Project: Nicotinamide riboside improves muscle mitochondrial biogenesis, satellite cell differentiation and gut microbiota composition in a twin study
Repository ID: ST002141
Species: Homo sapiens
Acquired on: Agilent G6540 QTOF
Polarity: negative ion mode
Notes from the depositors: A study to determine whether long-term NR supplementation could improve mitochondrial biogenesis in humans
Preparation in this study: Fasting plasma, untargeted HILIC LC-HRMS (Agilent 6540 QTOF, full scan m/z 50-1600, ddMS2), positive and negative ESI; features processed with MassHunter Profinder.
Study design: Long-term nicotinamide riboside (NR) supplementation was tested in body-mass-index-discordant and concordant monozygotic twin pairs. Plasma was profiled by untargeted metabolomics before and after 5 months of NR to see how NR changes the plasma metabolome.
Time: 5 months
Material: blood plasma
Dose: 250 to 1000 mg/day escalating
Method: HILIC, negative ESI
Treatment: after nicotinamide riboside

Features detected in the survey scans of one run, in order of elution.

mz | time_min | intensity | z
402.990 | 9.18 | 1.2e3 | -
569.000 | 9.18 | 1.1e3 | -
727.008 | 9.18 | 1.1e3 | -
675.000 | 9.19 | 1.4e3 | -
577.001 | 9.19 | 1.1e3 | -
354.988 | 9.20 | 1.2e3 | -
720.999 | 9.20 | 1.1e3 | -
783.002 | 9.20 | 1.1e3 | -
386.990 | 9.22 | 1.5e3 | -
468.990 | 9.22 | 1.2e3 | -
356.991 | 9.23 | 1.4e3 | -
236.984 | 9.23 | 1.1e3 | -
450.990 | 9.24 | 1.5e3 | -
581.003 | 9.24 | 1.2e3 | -
330.991 | 9.25 | 1.2e3 | -
766.999 | 9.25 | 1.1e3 | -
604.990 | 9.25 | 1.1e3 | -
619.001 | 9.27 | 1.2e3 | -
354.986 | 9.27 | 1.2e3 | -
291.002 | 9.27 | 1.1e3 | -
555.001 | 9.28 | 1.2e3 | -
601.000 | 9.29 | 1.2e3 | -
603.000 | 9.29 | 1.1e3 | -
418.989 | 9.30 | 1.3e3 | -
748.999 | 9.30 | 1.2e3 | -
717.001 | 9.31 | 1.2e3 | -
316.990 | 9.32 | 1.4e3 | -
334.989 | 9.32 | 1.2e3 | -
677.004 | 9.32 | 1.1e3 | -
372.991 | 9.34 | 1.3e3 | -
392.985 | 9.34 | 1.2e3 | -
392.991 | 9.35 | 1.4e3 | -
598.999 | 9.35 | 1.3e3 | -
410.991 | 9.35 | 1.2e3 | -
751.002 | 9.35 | 1.1e3 | -
274.989 | 9.36 | 1.2e3 | -
226.989 | 9.37 | 1.1e3 | -
713.000 | 9.40 | 1.2e3 | -
307.001 | 9.41 | 1.4e3 | -
515.000 | 9.43 | 1.2e3 | -
764.999 | 9.43 | 1.1e3 | -
424.989 | 9.44 | 1.5e3 | -
650.999 | 9.44 | 1.4e3 | -
783.002 | 9.44 | 1.3e3 | -
400.988 | 9.45 | 1.4e3 | -
586.999 | 9.45 | 1.3e3 | -
483.000 | 9.46 | 1.4e3 | -
631.003 | 9.47 | 1.1e3 | -
304.991 | 9.49 | 1.2e3 | -
322.990 | 9.50 | 1.3e3 | -
449.000 | 9.50 | 1.1e3 | -
584.999 | 9.51 | 1.4e3 | -
340.999 | 9.51 | 1.2e3 | -
354.989 | 9.52 | 1.3e3 | -
342.989 | 9.53 | 1.5e3 | -
524.989 | 9.54 | 1.4e3 | -
386.990 | 9.54 | 1.4e3 | -
180.974 | 9.54 | 1.2e3 | -
259.002 | 9.54 | 1.1e3 | -
368.990 | 9.55 | 1.5e3 | -
520.990 | 9.55 | 1.4e3 | -
180.989 | 9.56 | 1.1e3 | -
643.002 | 9.56 | 1.1e3 | -
757.000 | 9.57 | 1.2e3 | -
552.990 | 9.57 | 1.1e3 | -
787.003 | 9.58 | 1.1e3 | -
226.989 | 9.59 | 1.2e3 | -
580.990 | 9.60 | 1.3e3 | -
392.989 | 9.61 | 1.5e3 | -
718.999 | 9.61 | 1.3e3 | -
763.003 | 9.61 | 1.1e3 | -
372.991 | 9.62 | 1.3e3 | -
548.999 | 9.64 | 1.4e3 | -
426.989 | 9.66 | 1.5e3 | -
316.989 | 9.66 | 1.1e3 | -
352.991 | 9.67 | 1.5e3 | -
292.988 | 9.67 | 1.3e3 | -
508.990 | 9.67 | 1.3e3 | -
328.987 | 9.70 | 1.3e3 | -
342.986 | 9.70 | 1.3e3 | -
417.000 | 9.71 | 1.2e3 | -
364.989 | 9.72 | 1.1e3 | -
356.990 | 9.73 | 1.5e3 | -
259.001 | 9.73 | 1.3e3 | -
538.991 | 9.73 | 1.3e3 | -
743.000 | 9.73 | 1.2e3 | -
615.001 | 9.73 | 1.1e3 | -
342.983 | 9.77 | 1.2e3 | -
464.999 | 9.77 | 1.1e3 | -
344.988 | 9.79 | 1.3e3 | -
468.989 | 9.80 | 1.1e3 | -
540.991 | 9.81 | 1.1e3 | -
394.989 | 9.81 | 1.1e3 | -
384.989 | 9.82 | 1.3e3 | -
514.999 | 9.82 | 1.2e3 | -
698.999 | 9.83 | 1.2e3 | -
362.990 | 9.84 | 1.2e3 | -
736.999 | 9.85 | 1.2e3 | -
304.990 | 9.85 | 1.1e3 | -
342.988 | 9.86 | 1.3e3 | -
430.989 | 9.86 | 1.2e3 | -
524.988 | 9.87 | 1.1e3 | -
729.001 | 9.87 | 1.1e3 | -
280.987 | 9.88 | 1.3e3 | -
610.999 | 9.88 | 1.2e3 | -
765.003 | 9.88 | 1.1e3 | -
404.991 | 9.89 | 1.1e3 | -
444.991 | 9.90 | 1.5e3 | -
464.999 | 9.90 | 1.4e3 | -
302.991 | 9.93 | 1.5e3 | -
499.000 | 9.93 | 1.1e3 | -
474.990 | 9.94 | 1.3e3 | -
550.990 | 9.94 | 1.3e3 | -
442.991 | 9.94 | 1.2e3 | -
730.999 | 9.94 | 1.2e3 | -
677.004 | 9.94 | 1.1e3 | -
763.005 | 9.94 | 1.1e3 | -
400.991 | 9.96 | 1.4e3 | -
280.990 | 9.96 | 1.3e3 | -
226.988 | 9.96 | 1.2e3 | -
716.999 | 9.96 | 1.1e3 | -
366.990 | 9.98 | 1.1e3 | -
707.002 | 10.00 | 1.3e3 | -
605.000 | 10.00 | 1.2e3 | -
689.000 | 10.01 | 1.1e3 | -
558.999 | 10.02 | 1.2e3 | -
398.990 | 10.02 | 1.2e3 | -
615.003 | 10.02 | 1.2e3 | -
705.003 | 10.03 | 1.4e3 | -
334.991 | 10.03 | 1.2e3 | -
415.001 | 10.03 | 1.1e3 | -
546.999 | 10.05 | 1.2e3 | -
699.000 | 10.05 | 1.1e3 | -
666.999 | 10.06 | 1.2e3 | -
589.001 | 10.06 | 1.1e3 | -
364.987 | 10.06 | 1.1e3 | -
680.999 | 10.07 | 1.3e3 | -
424.987 | 10.07 | 1.3e3 | -
292.991 | 10.07 | 1.2e3 | -
392.989 | 10.08 | 1.3e3 | -
394.987 | 10.08 | 1.1e3 | -
362.988 | 10.08 | 1.1e3 | -
741.000 | 10.09 | 1.1e3 | -
334.985 | 10.11 | 1.2e3 | -
503.000 | 10.11 | 1.1e3 | -
651.003 | 10.13 | 1.1e3 | -
494.989 | 10.14 | 1.4e3 | -
783.001 | 10.14 | 1.2e3 | -
801.005 | 10.14 | 1.2e3 | -
352.987 | 10.15 | 1.2e3 | -
368.985 | 10.16 | 1.5e3 | -
470.991 | 10.16 | 1.4e3 | -
488.989 | 10.16 | 1.2e3 | -
697.006 | 10.16 | 1.1e3 | -
655.001 | 10.16 | 1.1e3 | -
394.983 | 10.17 | 1.3e3 | -
631.002 | 10.17 | 1.1e3 | -
404.991 | 10.17 | 1.1e3 | -
236.981 | 10.17 | 1.1e3 | -
354.988 | 10.18 | 1.3e3 | -
410.991 | 10.18 | 1.1e3 | -
334.990 | 10.19 | 1.5e3 | -
274.989 | 10.19 | 1.1e3 | -
468.986 | 10.22 | 1.1e3 | -
178.958 | 10.24 | 1.4e3 | -
629.001 | 10.24 | 1.1e3 | -
602.990 | 10.25 | 1.3e3 | -
280.986 | 10.25 | 1.2e3 | -
506.989 | 10.26 | 1.1e3 | -
304.989 | 10.27 | 1.2e3 | -
520.990 | 10.27 | 1.2e3 | -
544.990 | 10.28 | 1.3e3 | -
572.989 | 10.28 | 1.3e3 | -
729.003 | 10.28 | 1.2e3 | -
400.984 | 10.28 | 1.1e3 | -
458.990 | 10.30 | 1.4e3 | -
513.002 | 10.30 | 1.3e3 | -
651.000 | 10.30 | 1.3e3 | -
240.990 | 10.30 | 1.2e3 | -
242.990 | 10.30 | 1.1e3 | -
444.984 | 10.31 | 1.1e3 | -
180.988 | 10.32 | 1.4e3 | -
476.990 | 10.32 | 1.2e3 | -
733.000 | 10.32 | 1.1e3 | -
342.999 | 10.32 | 1.1e3 | -
342.988 | 10.34 | 1.3e3 | -
679.000 | 10.34 | 1.1e3 | -
226.979 | 10.38 | 1.4e3 | -
624.999 | 10.38 | 1.2e3 | -
558.991 | 10.38 | 1.1e3 | -
570.989 | 10.38 | 1.1e3 | -
552.991 | 10.39 | 1.4e3 | -
719.006 | 10.40 | 1.1e3 | -
450.990 | 10.42 | 1.3e3 | -
247.000 | 10.42 | 1.1e3 | -
633.001 | 10.43 | 1.3e3 | -
452.990 | 10.43 | 1.2e3 | -
544.984 | 10.43 | 1.1e3 | -
322.989 | 10.44 | 1.3e3 | -
569.000 | 10.44 | 1.2e3 | -
